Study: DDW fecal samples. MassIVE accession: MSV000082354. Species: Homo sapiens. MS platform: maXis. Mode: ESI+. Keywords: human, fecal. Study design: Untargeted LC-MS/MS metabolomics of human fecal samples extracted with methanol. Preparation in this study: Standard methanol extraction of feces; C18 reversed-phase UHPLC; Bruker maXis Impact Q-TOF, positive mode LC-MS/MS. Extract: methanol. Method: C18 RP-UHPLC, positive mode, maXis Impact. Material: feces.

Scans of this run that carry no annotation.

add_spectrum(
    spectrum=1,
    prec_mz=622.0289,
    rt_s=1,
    ms2=[(393.971,0.025),(413.977,0.017),(415.974,0.018),(455.988,0.024),(475.995,0.026),(477.989,0.047),(540.006,0.126),(541.008,0.017),(558.016,0.043),(622.029,1.000)]
)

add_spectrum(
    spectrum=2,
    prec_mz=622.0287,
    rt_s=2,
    ms2=[(331.954,0.014),(393.970,0.026),(413.975,0.019),(455.987,0.023),(475.993,0.026),(477.989,0.052),(540.006,0.129),(541.009,0.015),(558.017,0.044),(622.029,1.000)]
)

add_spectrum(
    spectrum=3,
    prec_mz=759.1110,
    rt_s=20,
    ms2=[(121.065,0.271),(122.067,0.022),(138.091,0.168),(540.007,0.031),(622.030,1.000),(623.034,0.135)]
)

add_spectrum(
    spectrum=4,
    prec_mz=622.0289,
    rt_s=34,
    ms2=[(393.970,0.030),(413.977,0.018),(415.972,0.019),(455.988,0.026),(475.993,0.028),(477.990,0.048),(540.006,0.124),(541.008,0.017),(558.017,0.039),(622.029,1.000)]
)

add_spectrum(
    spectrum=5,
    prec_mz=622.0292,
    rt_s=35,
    ms2=[(393.971,0.026),(413.977,0.019),(415.973,0.016),(455.987,0.024),(475.994,0.029),(477.990,0.050),(540.006,0.120),(541.010,0.015),(558.017,0.043),(622.029,1.000)]
)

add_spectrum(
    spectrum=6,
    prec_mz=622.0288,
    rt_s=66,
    ms2=[(393.970,0.028),(413.977,0.017),(415.972,0.019),(455.988,0.023),(475.995,0.029),(477.989,0.047),(540.006,0.116),(541.010,0.016),(558.015,0.040),(622.029,1.000)]
)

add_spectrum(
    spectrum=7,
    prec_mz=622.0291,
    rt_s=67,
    ms2=[(393.970,0.028),(413.976,0.019),(415.972,0.019),(455.986,0.023),(475.994,0.033),(477.989,0.043),(540.005,0.125),(541.009,0.017),(558.017,0.046),(622.029,1.000)]
)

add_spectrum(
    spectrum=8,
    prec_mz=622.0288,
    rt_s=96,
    ms2=[(393.970,0.023),(413.977,0.017),(415.971,0.019),(455.989,0.022),(475.993,0.026),(477.989,0.050),(540.006,0.117),(541.008,0.016),(558.017,0.042),(622.029,1.000)]
)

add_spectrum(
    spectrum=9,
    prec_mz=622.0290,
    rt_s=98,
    ms2=[(393.970,0.026),(413.977,0.018),(415.972,0.016),(455.986,0.020),(475.994,0.027),(477.989,0.047),(540.005,0.124),(541.009,0.014),(558.017,0.044),(622.029,1.000)]
)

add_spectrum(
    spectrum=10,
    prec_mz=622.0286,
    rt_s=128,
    ms2=[(393.969,0.023),(413.977,0.017),(415.972,0.016),(455.988,0.021),(475.993,0.029),(477.990,0.046),(540.006,0.115),(541.008,0.015),(558.017,0.045),(622.029,1.000)]
)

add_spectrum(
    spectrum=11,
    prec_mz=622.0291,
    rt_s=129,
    ms2=[(331.954,0.013),(393.970,0.024),(413.977,0.015),(415.972,0.017),(455.988,0.019),(475.994,0.024),(477.989,0.043),(540.006,0.112),(558.016,0.042),(622.029,1.000)]
)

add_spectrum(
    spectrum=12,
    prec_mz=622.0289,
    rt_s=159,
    ms2=[(393.971,0.023),(413.977,0.014),(415.972,0.018),(455.988,0.024),(475.993,0.031),(477.990,0.043),(540.006,0.123),(541.008,0.014),(558.017,0.041),(622.029,1.000)]
)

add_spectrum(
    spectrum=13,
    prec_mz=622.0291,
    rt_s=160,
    ms2=[(393.970,0.022),(413.977,0.017),(415.972,0.016),(455.986,0.021),(475.993,0.027),(477.991,0.038),(540.006,0.120),(541.009,0.012),(558.017,0.041),(622.029,1.000)]
)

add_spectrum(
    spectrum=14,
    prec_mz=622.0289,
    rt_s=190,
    ms2=[(393.972,0.027),(413.976,0.020),(415.972,0.021),(455.988,0.024),(475.994,0.030),(477.989,0.052),(540.006,0.127),(541.009,0.015),(558.017,0.042),(622.029,1.000)]
)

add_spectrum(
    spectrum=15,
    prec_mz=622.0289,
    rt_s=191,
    ms2=[(393.970,0.025),(413.977,0.019),(415.971,0.016),(455.987,0.024),(475.993,0.026),(477.990,0.047),(540.006,0.128),(541.008,0.014),(558.017,0.043),(622.029,1.000)]
)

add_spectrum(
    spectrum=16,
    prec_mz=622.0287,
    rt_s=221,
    ms2=[(393.969,0.025),(413.978,0.019),(415.972,0.016),(455.986,0.019),(475.993,0.026),(477.989,0.048),(540.005,0.120),(541.008,0.016),(558.017,0.042),(622.029,1.000)]
)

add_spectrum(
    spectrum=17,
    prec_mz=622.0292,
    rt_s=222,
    ms2=[(393.971,0.027),(413.977,0.020),(415.973,0.019),(455.988,0.028),(475.994,0.027),(477.989,0.051),(540.006,0.126),(541.007,0.017),(558.017,0.046),(622.029,1.000)]
)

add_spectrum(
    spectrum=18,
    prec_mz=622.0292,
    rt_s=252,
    ms2=[(331.953,0.016),(393.971,0.027),(413.977,0.018),(415.973,0.017),(455.987,0.023),(475.993,0.025),(477.989,0.046),(540.006,0.121),(558.017,0.042),(622.029,1.000)]
)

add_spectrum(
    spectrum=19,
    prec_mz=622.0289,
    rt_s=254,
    ms2=[(393.970,0.026),(413.977,0.019),(415.973,0.017),(455.987,0.024),(475.994,0.027),(477.989,0.045),(540.006,0.120),(541.009,0.014),(558.016,0.043),(622.029,1.000)]
)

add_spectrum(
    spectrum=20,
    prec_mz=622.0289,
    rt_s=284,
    ms2=[(393.971,0.028),(413.977,0.014),(415.972,0.017),(455.987,0.026),(475.994,0.028),(477.990,0.051),(540.006,0.110),(541.008,0.016),(558.017,0.045),(622.029,1.000)]
)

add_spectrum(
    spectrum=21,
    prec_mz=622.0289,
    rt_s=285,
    ms2=[(393.970,0.024),(413.976,0.017),(415.972,0.018),(455.988,0.026),(475.993,0.030),(477.990,0.047),(540.006,0.120),(541.008,0.016),(558.016,0.045),(622.029,1.000)]
)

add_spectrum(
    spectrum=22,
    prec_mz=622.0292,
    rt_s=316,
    ms2=[(393.970,0.023),(413.977,0.015),(415.973,0.017),(455.987,0.023),(475.994,0.028),(477.989,0.047),(540.006,0.119),(541.010,0.016),(558.017,0.043),(622.029,1.000)]
)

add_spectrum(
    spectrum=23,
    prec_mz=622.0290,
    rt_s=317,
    ms2=[(393.971,0.025),(413.977,0.017),(415.973,0.018),(455.988,0.021),(475.994,0.031),(477.989,0.049),(540.006,0.122),(541.008,0.017),(558.017,0.042),(622.029,1.000)]
)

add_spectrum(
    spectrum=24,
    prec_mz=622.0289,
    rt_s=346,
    ms2=[(331.953,0.015),(393.970,0.026),(413.976,0.019),(415.973,0.017),(455.987,0.023),(475.992,0.028),(477.988,0.046),(540.006,0.118),(558.017,0.045),(622.029,1.000)]
)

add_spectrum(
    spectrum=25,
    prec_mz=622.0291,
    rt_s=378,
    ms2=[(393.970,0.027),(413.976,0.019),(415.972,0.018),(455.986,0.028),(475.993,0.030),(477.989,0.044),(540.006,0.119),(541.009,0.016),(558.016,0.043),(622.029,1.000)]
)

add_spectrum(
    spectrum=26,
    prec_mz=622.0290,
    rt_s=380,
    ms2=[(393.969,0.025),(413.977,0.017),(415.973,0.018),(455.988,0.021),(475.994,0.026),(477.989,0.041),(540.006,0.111),(541.007,0.014),(558.016,0.043),(622.029,1.000)]
)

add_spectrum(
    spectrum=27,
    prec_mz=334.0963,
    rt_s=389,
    ms2=[(105.033,0.650),(106.037,0.050),(149.059,1.000),(150.062,0.096),(160.991,0.089),(179.001,0.173),(197.011,0.274),(215.023,0.306),(267.053,0.045),(285.064,0.034)]
)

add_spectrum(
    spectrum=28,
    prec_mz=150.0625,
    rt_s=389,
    ms2=[(77.039,0.043),(81.033,0.036),(95.049,0.060),(105.034,1.000),(106.037,0.109),(150.062,0.022)]
)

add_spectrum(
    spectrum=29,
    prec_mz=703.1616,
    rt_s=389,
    ms2=[(149.059,0.106),(267.054,0.046),(285.064,0.060),(371.078,0.037),(389.045,0.160),(390.051,0.035),(391.041,0.045),(407.057,1.000),(408.059,0.207),(409.054,0.299)]
)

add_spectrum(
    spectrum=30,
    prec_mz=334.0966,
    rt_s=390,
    ms2=[(105.034,0.452),(106.036,0.052),(149.060,1.000),(150.063,0.103),(160.987,0.028),(179.001,0.049),(197.011,0.132),(215.020,0.141),(233.043,0.028),(267.060,0.028)]
)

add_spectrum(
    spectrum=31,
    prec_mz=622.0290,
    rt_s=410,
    ms2=[(331.953,0.016),(393.970,0.026),(413.977,0.019),(415.973,0.017),(455.988,0.024),(475.993,0.028),(477.990,0.048),(540.007,0.120),(558.016,0.046),(622.029,1.000)]
)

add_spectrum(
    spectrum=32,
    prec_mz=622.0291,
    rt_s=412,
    ms2=[(331.953,0.013),(393.969,0.024),(413.975,0.020),(415.972,0.018),(455.987,0.023),(475.993,0.025),(477.989,0.047),(540.006,0.110),(558.016,0.042),(622.029,1.000)]
)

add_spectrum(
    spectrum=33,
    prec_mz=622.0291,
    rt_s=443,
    ms2=[(393.972,0.025),(413.976,0.016),(415.973,0.014),(455.989,0.021),(475.992,0.024),(477.989,0.040),(540.006,0.110),(541.011,0.013),(558.019,0.040),(622.029,1.000)]
)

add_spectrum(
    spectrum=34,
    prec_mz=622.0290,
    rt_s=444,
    ms2=[(393.970,0.030),(413.977,0.019),(415.973,0.018),(455.988,0.023),(475.995,0.029),(477.989,0.052),(540.006,0.121),(541.008,0.014),(558.017,0.042),(622.029,1.000)]
)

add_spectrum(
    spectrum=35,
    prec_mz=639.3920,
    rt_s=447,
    ms2=[(166.093,0.944),(283.259,0.876),(602.019,1.000)]
)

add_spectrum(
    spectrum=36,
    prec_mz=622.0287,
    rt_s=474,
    ms2=[(393.970,0.024),(413.976,0.017),(415.972,0.017),(455.987,0.026),(475.992,0.028),(477.990,0.046),(540.006,0.117),(558.017,0.041),(619.440,0.037),(622.029,1.000)]
)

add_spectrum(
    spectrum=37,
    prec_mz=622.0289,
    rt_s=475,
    ms2=[(393.971,0.025),(413.977,0.018),(415.972,0.020),(455.988,0.024),(475.992,0.026),(477.989,0.041),(540.006,0.127),(558.017,0.046),(619.439,0.030),(622.029,1.000)]
)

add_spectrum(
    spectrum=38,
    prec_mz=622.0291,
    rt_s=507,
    ms2=[(393.969,0.022),(413.977,0.016),(415.972,0.018),(455.988,0.021),(475.993,0.027),(477.990,0.042),(540.006,0.112),(541.007,0.015),(558.018,0.042),(622.029,1.000)]
)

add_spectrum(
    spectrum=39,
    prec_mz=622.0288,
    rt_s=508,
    ms2=[(393.971,0.025),(413.975,0.019),(415.971,0.016),(455.988,0.022),(475.993,0.029),(477.989,0.048),(540.005,0.119),(541.007,0.016),(558.017,0.046),(622.029,1.000)]
)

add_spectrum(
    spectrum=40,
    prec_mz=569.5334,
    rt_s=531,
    ms2=[(95.016,0.036),(117.036,0.037),(117.074,0.052),(184.173,0.052),(317.252,0.075),(551.535,0.034),(566.558,0.048),(569.533,1.000)]
)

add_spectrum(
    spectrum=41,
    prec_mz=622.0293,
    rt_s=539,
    ms2=[(393.971,0.023),(413.979,0.017),(415.973,0.016),(455.985,0.019),(475.992,0.027),(477.988,0.041),(540.006,0.110),(541.007,0.013),(558.016,0.036),(622.029,1.000)]
)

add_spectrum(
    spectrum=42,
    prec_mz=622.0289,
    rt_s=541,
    ms2=[(393.971,0.020),(413.975,0.016),(415.972,0.013),(455.986,0.023),(475.994,0.027),(477.989,0.045),(540.006,0.118),(541.010,0.016),(558.017,0.042),(622.028,1.000)]
)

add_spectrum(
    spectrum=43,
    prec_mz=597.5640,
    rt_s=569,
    ms2=[(239.094,0.090),(285.012,0.109),(286.008,0.091),(287.007,0.147),(299.064,0.060),(345.278,0.119),(355.075,0.078),(357.067,0.130),(595.433,0.088),(597.563,1.000)]
)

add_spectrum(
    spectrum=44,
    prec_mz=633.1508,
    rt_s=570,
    ms2=[(223.063,0.025),(225.046,0.015),(227.040,0.017),(283.266,0.018),(287.007,0.018),(301.060,0.016),(309.277,0.017),(355.072,0.016),(357.066,0.038),(633.150,1.000)]
)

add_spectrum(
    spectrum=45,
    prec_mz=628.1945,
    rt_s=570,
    ms2=[(223.063,0.496),(224.061,0.169),(225.043,0.352),(285.011,0.560),(299.061,0.585),(355.070,1.000),(356.069,0.278),(357.070,0.220),(359.028,0.272),(371.104,0.197)]
)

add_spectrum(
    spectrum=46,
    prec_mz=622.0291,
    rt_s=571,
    ms2=[(393.970,0.029),(413.977,0.019),(415.972,0.019),(455.988,0.024),(475.993,0.027),(477.990,0.051),(540.005,0.123),(541.007,0.016),(558.017,0.043),(622.029,1.000)]
)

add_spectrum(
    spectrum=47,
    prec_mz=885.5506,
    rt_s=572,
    ms2=[(184.073,0.055),(547.241,0.136),(548.237,0.053),(605.541,0.101),(606.255,0.102),(606.553,0.078),(607.257,1.000),(608.258,0.399),(609.261,0.118),(885.556,0.104)]
)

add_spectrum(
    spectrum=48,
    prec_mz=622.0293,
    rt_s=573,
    ms2=[(331.954,0.014),(393.972,0.028),(413.976,0.019),(415.973,0.018),(455.987,0.026),(475.992,0.031),(477.990,0.051),(540.005,0.125),(558.015,0.041),(622.029,1.000)]
)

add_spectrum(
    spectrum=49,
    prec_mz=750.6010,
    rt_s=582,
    ms2=[(184.072,0.095),(301.139,0.116),(365.139,0.110),(413.266,1.000),(414.270,0.325),(415.269,0.121),(606.556,0.118)]
)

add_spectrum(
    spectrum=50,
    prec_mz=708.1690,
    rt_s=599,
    ms2=[(223.066,0.015),(225.057,0.013),(299.061,0.016),(301.058,0.012),(356.070,0.017),(357.067,0.026),(358.067,0.015),(566.547,0.018),(705.626,0.014),(708.169,1.000)]
)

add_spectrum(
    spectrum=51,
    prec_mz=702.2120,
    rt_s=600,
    ms2=[(223.063,0.428),(225.043,0.238),(285.010,0.320),(299.062,0.611),(300.063,0.218),(355.069,1.000),(356.070,0.364),(359.028,0.425),(371.101,0.316),(429.088,0.250)]
)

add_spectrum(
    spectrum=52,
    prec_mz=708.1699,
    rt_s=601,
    ms2=[(301.061,0.019),(357.072,0.019),(564.526,0.024),(566.552,0.069),(567.560,0.030),(606.552,0.020),(694.579,0.031),(704.619,0.054),(705.627,0.037),(708.169,1.000)]
)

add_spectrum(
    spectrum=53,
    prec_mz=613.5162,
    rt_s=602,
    ms2=[(283.266,0.082),(284.269,0.060),(303.230,0.071),(311.295,0.054),(333.280,0.062),(610.347,0.056),(613.516,1.000)]
)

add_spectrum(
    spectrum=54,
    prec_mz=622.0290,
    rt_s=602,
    ms2=[(393.971,0.028),(413.976,0.018),(415.971,0.017),(455.986,0.025),(475.994,0.028),(477.989,0.043),(540.006,0.125),(541.008,0.015),(558.016,0.045),(622.028,1.000)]
)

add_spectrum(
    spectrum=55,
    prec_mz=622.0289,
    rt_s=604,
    ms2=[(393.971,0.026),(413.977,0.019),(415.971,0.017),(455.986,0.023),(475.993,0.031),(477.989,0.047),(540.006,0.124),(541.010,0.015),(558.016,0.042),(622.029,1.000)]
)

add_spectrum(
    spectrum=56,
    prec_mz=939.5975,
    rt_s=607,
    ms2=[(936.179,0.052),(939.597,1.000)]
)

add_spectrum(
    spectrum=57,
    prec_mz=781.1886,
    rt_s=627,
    ms2=[(223.063,0.032),(285.011,0.034),(299.063,0.044),(301.058,0.033),(355.070,0.070),(356.073,0.039),(357.068,0.070),(359.024,0.027),(360.030,0.028),(781.187,1.000)]
)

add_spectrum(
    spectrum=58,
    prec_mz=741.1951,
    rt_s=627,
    ms2=[(149.045,0.333),(167.055,0.355),(225.043,0.253),(239.094,0.316),(281.051,0.229),(299.061,1.000),(300.064,0.317),(355.070,0.216),(359.029,0.632),(415.036,0.238)]
)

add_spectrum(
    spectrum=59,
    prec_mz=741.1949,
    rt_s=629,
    ms2=[(149.044,0.314),(167.055,0.360),(225.043,0.254),(239.095,0.301),(299.061,1.000),(300.062,0.289),(344.979,0.206),(359.029,0.627),(360.030,0.202),(415.037,0.299)]
)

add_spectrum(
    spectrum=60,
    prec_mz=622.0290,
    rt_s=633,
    ms2=[(393.970,0.027),(413.977,0.017),(415.973,0.015),(455.987,0.021),(475.994,0.025),(477.989,0.041),(540.006,0.118),(541.008,0.014),(558.017,0.039),(622.029,1.000)]
)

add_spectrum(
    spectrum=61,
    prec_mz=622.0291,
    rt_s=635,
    ms2=[(331.953,0.015),(393.971,0.027),(413.978,0.017),(415.972,0.016),(455.988,0.024),(475.994,0.029),(477.989,0.047),(540.006,0.123),(558.016,0.043),(622.029,1.000)]
)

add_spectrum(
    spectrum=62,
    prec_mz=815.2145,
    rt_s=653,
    ms2=[(149.045,0.213),(167.056,0.262),(225.041,0.203),(239.094,0.410),(285.011,0.239),(299.061,0.664),(355.070,1.000),(356.069,0.282),(357.069,0.194),(359.027,0.266)]
)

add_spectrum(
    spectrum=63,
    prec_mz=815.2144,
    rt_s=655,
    ms2=[(149.044,0.273),(167.055,0.344),(225.043,0.310),(239.095,0.554),(285.010,0.340),(299.062,0.776),(300.061,0.260),(355.069,1.000),(356.071,0.339),(359.028,0.392)]
)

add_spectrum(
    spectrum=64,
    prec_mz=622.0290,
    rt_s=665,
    ms2=[(393.970,0.026),(413.977,0.016),(415.973,0.017),(455.986,0.024),(475.993,0.028),(477.989,0.047),(540.006,0.126),(541.009,0.016),(558.016,0.041),(622.029,1.000)]
)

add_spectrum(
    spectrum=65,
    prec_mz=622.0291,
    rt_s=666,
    ms2=[(393.970,0.029),(413.977,0.018),(415.973,0.018),(455.987,0.023),(475.993,0.029),(477.989,0.046),(540.006,0.128),(541.008,0.014),(558.016,0.043),(622.029,1.000)]
)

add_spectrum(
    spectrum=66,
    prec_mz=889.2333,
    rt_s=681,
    ms2=[(225.043,0.333),(239.095,0.667),(299.061,0.542),(355.071,1.000),(356.071,0.319),(359.028,0.858),(429.089,0.617),(591.261,0.467),(592.265,0.290),(609.269,0.308)]
)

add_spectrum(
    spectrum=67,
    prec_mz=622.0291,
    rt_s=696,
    ms2=[(393.970,0.024),(413.976,0.018),(415.973,0.017),(455.987,0.024),(475.994,0.029),(477.988,0.045),(540.006,0.122),(541.008,0.015),(558.016,0.043),(622.029,1.000)]
)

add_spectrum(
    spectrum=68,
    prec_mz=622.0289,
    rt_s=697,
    ms2=[(331.953,0.014),(393.971,0.027),(413.977,0.015),(415.972,0.018),(455.988,0.024),(475.994,0.031),(477.989,0.046),(540.006,0.118),(558.016,0.046),(622.029,1.000)]
)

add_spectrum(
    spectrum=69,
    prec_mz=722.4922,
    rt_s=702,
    ms2=[(439.209,0.135),(495.266,0.719),(496.270,0.252),(551.331,0.883),(552.331,0.401),(553.332,0.084),(607.391,1.000),(608.395,0.490),(663.454,0.675),(664.459,0.297)]
)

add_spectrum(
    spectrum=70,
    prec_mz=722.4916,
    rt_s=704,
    ms2=[(439.204,0.151),(495.266,0.905),(496.270,0.312),(497.276,0.075),(551.329,0.921),(552.331,0.433),(607.391,1.000),(608.396,0.396),(663.455,0.562),(664.459,0.289)]
)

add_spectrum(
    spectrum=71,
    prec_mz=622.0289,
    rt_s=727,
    ms2=[(393.972,0.022),(413.976,0.016),(415.972,0.018),(455.987,0.021),(475.994,0.025),(477.990,0.047),(540.005,0.113),(541.010,0.015),(558.015,0.043),(622.029,1.000)]
)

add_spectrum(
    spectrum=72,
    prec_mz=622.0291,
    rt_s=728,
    ms2=[(393.971,0.026),(413.976,0.017),(415.972,0.019),(455.988,0.025),(475.993,0.031),(477.990,0.044),(540.005,0.121),(541.010,0.017),(558.017,0.048),(622.029,1.000)]
)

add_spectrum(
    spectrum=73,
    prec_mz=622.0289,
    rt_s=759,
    ms2=[(393.970,0.024),(413.976,0.019),(415.971,0.017),(455.986,0.024),(475.992,0.024),(477.988,0.047),(540.005,0.115),(541.009,0.015),(558.016,0.043),(622.029,1.000)]
)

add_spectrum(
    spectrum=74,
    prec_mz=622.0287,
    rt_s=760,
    ms2=[(331.955,0.015),(393.970,0.022),(413.976,0.018),(415.973,0.019),(455.987,0.021),(475.992,0.026),(477.989,0.047),(540.006,0.115),(558.016,0.044),(622.029,1.000)]
)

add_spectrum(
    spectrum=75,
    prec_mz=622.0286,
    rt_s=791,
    ms2=[(331.954,0.018),(393.970,0.025),(413.975,0.015),(415.972,0.017),(455.986,0.020),(475.993,0.026),(477.989,0.048),(540.005,0.114),(558.015,0.039),(622.029,1.000)]
)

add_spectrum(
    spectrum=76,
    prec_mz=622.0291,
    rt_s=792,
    ms2=[(393.970,0.023),(413.976,0.018),(415.972,0.016),(455.987,0.019),(475.995,0.028),(477.990,0.040),(540.006,0.110),(541.011,0.015),(558.017,0.037),(622.028,1.000)]
)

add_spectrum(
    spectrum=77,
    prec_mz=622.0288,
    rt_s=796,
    ms2=[(393.971,0.022),(413.976,0.020),(415.973,0.018),(455.989,0.023),(475.992,0.025),(477.990,0.044),(540.006,0.118),(541.009,0.016),(558.016,0.045),(622.029,1.000)]
)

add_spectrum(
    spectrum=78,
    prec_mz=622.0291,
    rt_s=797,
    ms2=[(393.970,0.025),(413.975,0.016),(415.970,0.016),(455.987,0.023),(475.993,0.027),(477.989,0.046),(540.006,0.118),(541.010,0.013),(558.016,0.043),(622.029,1.000)]
)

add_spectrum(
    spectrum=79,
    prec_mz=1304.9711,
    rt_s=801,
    ms2=[(622.029,0.116),(683.963,0.023),(701.960,1.000),(702.964,0.118),(703.958,0.416),(704.966,0.056),(705.978,0.031),(711.958,0.074),(713.955,0.028),(1304.965,0.087)]
)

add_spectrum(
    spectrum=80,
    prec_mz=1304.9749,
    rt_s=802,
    ms2=[(622.031,0.072),(681.960,0.031),(701.961,1.000),(702.964,0.148),(703.962,0.417),(704.966,0.069),(711.956,0.063),(713.952,0.046),(1304.969,0.132)]
)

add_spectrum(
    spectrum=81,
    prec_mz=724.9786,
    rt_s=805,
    ms2=[(582.016,0.097),(602.018,0.060),(681.958,0.105),(683.958,0.048),(701.961,1.000),(702.962,0.159),(703.957,0.360),(704.960,0.057),(711.958,0.097),(724.978,0.062)]
)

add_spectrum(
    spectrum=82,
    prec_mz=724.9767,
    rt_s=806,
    ms2=[(602.022,0.072),(622.041,0.066),(681.948,0.098),(683.946,0.070),(701.960,1.000),(702.967,0.196),(703.960,0.439),(704.962,0.096),(711.952,0.072),(713.954,0.058)]
)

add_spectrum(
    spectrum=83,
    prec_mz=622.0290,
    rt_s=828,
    ms2=[(393.969,0.027),(413.975,0.019),(415.972,0.016),(455.988,0.021),(475.994,0.029),(477.989,0.048),(540.006,0.125),(541.008,0.014),(558.017,0.050),(622.029,1.000)]
)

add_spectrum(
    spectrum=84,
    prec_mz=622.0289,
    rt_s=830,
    ms2=[(331.953,0.015),(393.970,0.028),(413.977,0.017),(415.973,0.015),(455.988,0.021),(475.993,0.027),(477.989,0.046),(540.006,0.114),(558.017,0.045),(622.029,1.000)]
)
